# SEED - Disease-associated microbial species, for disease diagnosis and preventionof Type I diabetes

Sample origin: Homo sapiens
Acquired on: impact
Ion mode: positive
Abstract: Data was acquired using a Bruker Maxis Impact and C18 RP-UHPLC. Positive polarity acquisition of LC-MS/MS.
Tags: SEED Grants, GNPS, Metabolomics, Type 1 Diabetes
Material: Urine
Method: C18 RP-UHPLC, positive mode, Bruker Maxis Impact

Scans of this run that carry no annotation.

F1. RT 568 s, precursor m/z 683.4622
683.463 (100), 681.524 (2), 681.463 (2), 680.947 (1), 680.457 (2), 669.577 (1), 662.438 (1), 660.770 (1), 367.145 (1), 366.139 (2), 365.140 (2), 338.100 (1), 337.104 (1), 157.123 (1)

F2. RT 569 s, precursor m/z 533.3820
533.379 (100), 531.381 (30), 158.966 (3), 156.140 (2), 90.976 (3)

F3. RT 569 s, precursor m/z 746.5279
744.483 (23), 743.493 (27), 743.410 (20), 743.171 (21), 743.003 (14), 726.830 (18), 726.501 (31), 726.165 (68), 725.833 (96), 725.497 (100), 621.425 (16), 505.336 (14), 175.135 (13), 117.090 (13)

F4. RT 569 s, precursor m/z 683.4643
683.463 (100), 681.460 (1), 680.717 (1), 680.466 (2), 669.788 (1), 662.941 (1), 619.434 (1), 617.413 (1), 366.140 (1), 365.136 (2), 338.106 (1), 337.103 (1), 157.124 (1)

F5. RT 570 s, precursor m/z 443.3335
443.335 (100), 441.356 (4), 441.317 (5), 389.173 (3), 179.070 (3)

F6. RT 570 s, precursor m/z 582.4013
582.402 (100), 580.404 (5), 579.438 (5), 579.391 (3), 557.307 (2), 337.104 (2), 330.886 (2), 308.911 (3), 267.156 (5), 226.954 (2), 184.896 (2)

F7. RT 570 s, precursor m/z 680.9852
679.462 (30), 678.777 (17), 678.584 (14), 678.451 (59), 678.383 (18), 678.202 (16), 678.111 (15), 677.965 (36), 677.538 (15), 677.462 (33), 366.138 (19), 365.136 (100), 337.106 (52), 157.123 (20)

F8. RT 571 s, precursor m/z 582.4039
582.402 (100), 580.725 (2), 580.408 (4), 580.369 (2), 579.410 (2), 579.314 (1), 562.493 (2), 557.987 (2), 330.889 (3), 312.876 (1), 308.909 (2), 267.158 (6), 240.919 (2)

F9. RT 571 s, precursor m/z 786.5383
786.538 (100), 785.007 (1), 784.524 (3), 784.270 (1), 784.194 (1), 784.029 (2), 783.880 (1), 783.587 (4), 758.017 (2), 757.520 (3), 756.510 (1), 717.493 (1), 337.104 (1), 117.093 (1)

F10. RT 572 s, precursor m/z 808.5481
808.552 (100), 806.785 (2), 806.523 (2), 806.285 (3), 806.022 (2), 805.593 (2), 805.533 (3), 804.891 (2), 804.541 (2), 778.522 (4), 233.175 (1), 226.954 (2), 175.135 (2), 117.092 (3)

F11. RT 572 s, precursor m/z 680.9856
679.457 (25), 678.778 (27), 678.576 (14), 678.450 (32), 678.389 (12), 678.195 (12), 678.107 (16), 677.962 (16), 677.888 (10), 677.465 (24), 366.142 (22), 365.137 (100), 337.105 (54), 157.123 (25)

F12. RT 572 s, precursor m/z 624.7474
624.750 (12), 623.032 (17), 622.451 (6), 622.028 (100), 621.446 (9), 540.004 (11)

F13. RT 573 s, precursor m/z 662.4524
662.453 (100), 640.425 (3)

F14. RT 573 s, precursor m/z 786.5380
786.539 (100), 784.603 (1), 784.517 (1), 784.266 (1), 784.023 (1), 783.873 (1), 783.589 (2), 757.515 (1), 757.021 (1), 756.510 (1), 365.135 (1), 186.127 (1), 175.134 (1), 117.092 (1)

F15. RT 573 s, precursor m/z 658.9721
657.472 (32), 657.430 (30), 657.368 (22), 656.946 (20), 656.444 (56), 656.186 (31), 655.950 (100), 655.447 (69), 641.429 (16), 640.932 (21), 640.428 (37), 429.285 (15), 157.123 (49), 99.082 (18)

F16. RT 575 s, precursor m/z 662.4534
662.453 (100), 660.775 (2), 640.927 (2), 640.425 (3), 157.123 (2)

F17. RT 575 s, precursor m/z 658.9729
657.458 (49), 657.387 (29), 656.443 (51), 656.189 (27), 655.952 (59), 655.900 (19), 655.453 (60), 643.163 (19), 640.929 (55), 640.429 (100), 429.286 (22), 215.166 (23), 157.124 (80), 115.076 (18)

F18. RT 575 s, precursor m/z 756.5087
756.510 (100), 754.541 (2), 754.425 (1), 754.175 (1), 753.925 (1), 753.537 (2), 753.479 (1), 753.412 (1), 457.315 (1), 454.295 (2), 338.109 (2), 337.105 (5), 177.119 (1), 157.124 (1)

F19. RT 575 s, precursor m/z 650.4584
648.752 (18), 648.479 (4), 648.361 (6), 647.472 (10), 634.564 (5), 429.280 (6), 338.109 (21), 337.105 (100), 215.165 (4), 157.122 (12)

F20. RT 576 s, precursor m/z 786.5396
786.538 (100), 784.597 (1), 784.531 (1), 783.593 (1), 757.009 (1), 756.511 (1), 563.375 (1), 447.292 (1), 117.092 (1)

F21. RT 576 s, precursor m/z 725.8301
725.831 (100), 723.457 (1), 722.610 (1), 679.456 (1), 661.454 (1), 621.424 (1), 525.353 (1), 505.341 (1), 496.329 (2), 467.312 (1), 438.283 (1), 409.270 (2), 380.246 (2), 117.093 (1)

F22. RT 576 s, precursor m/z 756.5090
756.511 (100), 754.562 (1), 754.435 (1), 754.176 (2), 753.924 (1), 753.535 (3), 732.473 (1), 457.314 (1), 454.290 (2), 337.104 (6), 226.953 (1), 215.166 (1), 206.144 (1), 157.124 (3)

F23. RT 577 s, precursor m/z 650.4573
648.757 (20), 648.442 (4), 648.359 (6), 647.452 (8), 371.241 (4), 338.110 (14), 337.105 (100), 157.123 (8)

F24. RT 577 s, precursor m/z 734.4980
734.497 (100), 732.820 (2), 732.485 (2), 732.412 (1), 732.155 (3), 731.917 (1), 731.813 (1), 731.484 (2), 731.216 (1), 447.293 (1), 438.291 (1), 184.075 (1), 175.135 (1), 157.122 (2)

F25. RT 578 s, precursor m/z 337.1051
337.105 (100), 335.186 (16), 135.005 (5)

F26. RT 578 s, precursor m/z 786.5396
786.539 (100), 784.264 (1), 783.589 (1), 783.540 (1), 621.419 (1), 563.377 (1), 505.335 (1), 447.292 (1), 186.124 (1), 175.134 (1)

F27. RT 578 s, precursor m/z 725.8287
725.831 (100), 723.472 (1), 722.408 (1), 661.445 (1), 621.418 (1), 525.858 (1), 525.357 (1), 496.331 (2), 467.307 (1), 438.288 (1), 409.768 (1), 409.268 (2), 389.249 (1), 117.091 (1)

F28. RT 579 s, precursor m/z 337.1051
337.104 (100), 335.184 (32)

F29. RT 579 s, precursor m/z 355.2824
355.283 (100), 217.084 (4), 158.965 (6), 90.977 (7)

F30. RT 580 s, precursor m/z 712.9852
712.986 (100), 710.531 (1), 710.470 (1), 710.403 (2), 710.156 (1), 709.525 (2), 695.996 (1), 688.119 (2), 687.186 (1), 644.438 (2), 643.431 (4), 641.409 (1), 398.888 (1), 157.122 (2)
